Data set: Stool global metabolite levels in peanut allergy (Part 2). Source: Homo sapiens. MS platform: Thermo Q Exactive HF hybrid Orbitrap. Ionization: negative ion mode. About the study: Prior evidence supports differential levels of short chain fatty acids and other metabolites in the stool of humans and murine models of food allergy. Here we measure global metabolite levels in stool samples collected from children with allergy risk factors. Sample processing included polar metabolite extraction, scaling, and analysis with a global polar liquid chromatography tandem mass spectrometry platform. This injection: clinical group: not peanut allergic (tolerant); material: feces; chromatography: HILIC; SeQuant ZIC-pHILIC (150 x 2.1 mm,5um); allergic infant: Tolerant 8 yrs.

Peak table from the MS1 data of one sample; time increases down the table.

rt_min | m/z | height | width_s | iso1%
7.70 | 263.077 | 1.3e5 | 17 | -
7.70 | 226.121 | 9.6e4 | 12 | -
7.70 | 190.050 | 9.4e4 | 6 | -
7.70 | 134.048 | 7.9e4 | 12 | -
7.70 | 87.008 | 7.6e4 | 20 | -
7.70 | 287.150 | 7.5e4 | 15 | -
7.70 | 169.017 | 7.5e4 | 12 | -
7.70 | 241.108 | 6.9e4 | 13 | -
7.70 | 77.945 | 6.4e4 | 10 | -
7.70 | 270.039 | 5.9e4 | 15 | -
7.73 | 224.092 | 3.4e5 | 19 | -
7.73 | 119.034 | 2.5e5 | 13 | -
7.73 | 305.088 | 2.4e5 | 54 | -
7.73 | 112.022 | 1.6e5 | 13 | -
7.73 | 331.119 | 1.3e5 | 17 | -
7.73 | 198.077 | 1.2e5 | 8 | -
7.73 | 192.005 | 1.0e5 | 12 | -
7.73 | 139.021 | 1.0e5 | 10 | -
7.73 | 117.055 | 9.2e4 | 12 | -
7.73 | 269.121 | 8.3e4 | 8 | -
7.73 | 268.963 | 5.5e4 | 13 | -
7.75 | 173.081 | 2.9e5 | 13 | -
7.75 | 128.008 | 2.7e5 | 13 | -
7.75 | 230.114 | 2.5e5 | 25 | -
7.75 | 156.006 | 2.1e5 | 10 | -
7.75 | 311.027 | 2.0e5 | 12 | -
7.75 | 139.020 | 1.6e5 | 15 | -
7.75 | 95.060 | 1.5e5 | 14 | -
7.75 | 175.024 | 1.4e5 | 17 | -
7.75 | 161.032 | 1.1e5 | 10 | -
7.75 | 85.029 | 1.1e5 | 59 | -
7.75 | 205.938 | 9.9e4 | 9 | -
7.75 | 196.061 | 9.2e4 | 12 | -
7.75 | 392.098 | 9.0e4 | 10 | -
7.75 | 477.173 | 8.9e4 | 13 | -
7.75 | 268.961 | 7.8e4 | 10 | -
7.79 | 277.050 | 2.9e5 | 27 | -
7.79 | 398.055 | 2.6e5 | 14 | 14
7.79 | 125.035 | 2.2e5 | 19 | -
7.79 | 292.140 | 2.0e5 | 17 | -
7.79 | 143.107 | 1.9e5 | 38 | -
7.79 | 326.124 | 1.8e5 | 13 | -
7.79 | 115.076 | 1.7e5 | 30 | -
7.79 | 165.055 | 1.6e5 | 23 | -
7.79 | 121.029 | 1.5e5 | 43 | -
7.79 | 111.040 | 1.4e5 | 12 | -
7.79 | 285.109 | 1.2e5 | 7 | -
7.79 | 220.178 | 1.2e5 | 28 | -
7.79 | 536.157 | 1.1e5 | 12 | -
7.79 | 199.061 | 9.6e4 | 10 | -
7.79 | 77.944 | 9.5e4 | 22 | -
7.79 | 107.884 | 9.2e4 | 13 | -
7.79 | 219.050 | 8.5e4 | 14 | -
7.79 | 86.367 | 4.6e4 | 23 | -
7.79 | 181.025 | 4.5e4 | 17 | -
7.81 | 346.104 | 2.3e5 | 12 | -
7.81 | 171.077 | 2.1e5 | 22 | -
7.81 | 139.080 | 1.9e5 | 13 | -
7.81 | 435.081 | 1.8e5 | 11 | -
7.81 | 197.068 | 1.6e5 | 17 | -
7.81 | 283.093 | 1.4e5 | 10 | -
7.81 | 218.103 | 1.4e5 | 40 | -
7.81 | 206.996 | 1.4e5 | 19 | -
7.81 | 103.039 | 1.1e5 | 12 | -
7.81 | 201.040 | 1.1e5 | 10 | -
7.81 | 216.088 | 1.0e5 | 9 | -
7.81 | 147.031 | 9.9e4 | 15 | -
7.81 | 242.022 | 9.9e4 | 14 | -
7.81 | 219.087 | 8.8e4 | 19 | -
7.81 | 281.115 | 8.8e4 | 9 | -
7.84 | 159.066 | 2.3e5 | 19 | -
7.84 | 206.749 | 1.9e5 | 14 | -
7.84 | 157.123 | 1.9e5 | 109 | -
7.84 | 270.098 | 1.8e5 | 19 | -
7.84 | 151.996 | 1.6e5 | 7 | -
7.84 | 188.035 | 1.6e5 | 10 | -
7.84 | 287.104 | 1.5e5 | 19 | -
7.84 | 218.067 | 9.7e4 | 22 | -
7.84 | 437.121 | 8.7e4 | 10 | -
7.84 | 214.072 | 8.6e4 | 24 | -
7.84 | 199.072 | 8.1e4 | 17 | -
7.84 | 206.081 | 7.6e4 | 14 | -
7.87 | 152.064 | 2.8e5 | 12 | -
7.87 | 191.056 | 2.7e5 | 66 | -
7.87 | 221.056 | 2.4e5 | 20 | -
7.87 | 269.067 | 2.4e5 | 17 | -
7.87 | 305.165 | 2.1e5 | 10 | -
7.87 | 205.345 | 2.0e5 | 17 | -
7.87 | 266.089 | 1.5e5 | 17 | -
7.87 | 231.124 | 1.5e5 | 12 | -
7.87 | 143.071 | 1.1e5 | 15 | -
7.87 | 131.071 | 1.1e5 | 42 | -
7.87 | 122.024 | 1.0e5 | 31 | -
7.87 | 137.024 | 9.6e4 | 17 | -
7.87 | 107.882 | 8.6e4 | 15 | -
7.87 | 301.104 | 8.6e4 | 12 | -
7.87 | 301.140 | 8.2e4 | 15 | -
7.87 | 121.789 | 7.6e4 | 22 | -
7.87 | 92.021 | 7.6e4 | 7 | -
7.87 | 162.042 | 7.5e4 | 15 | -
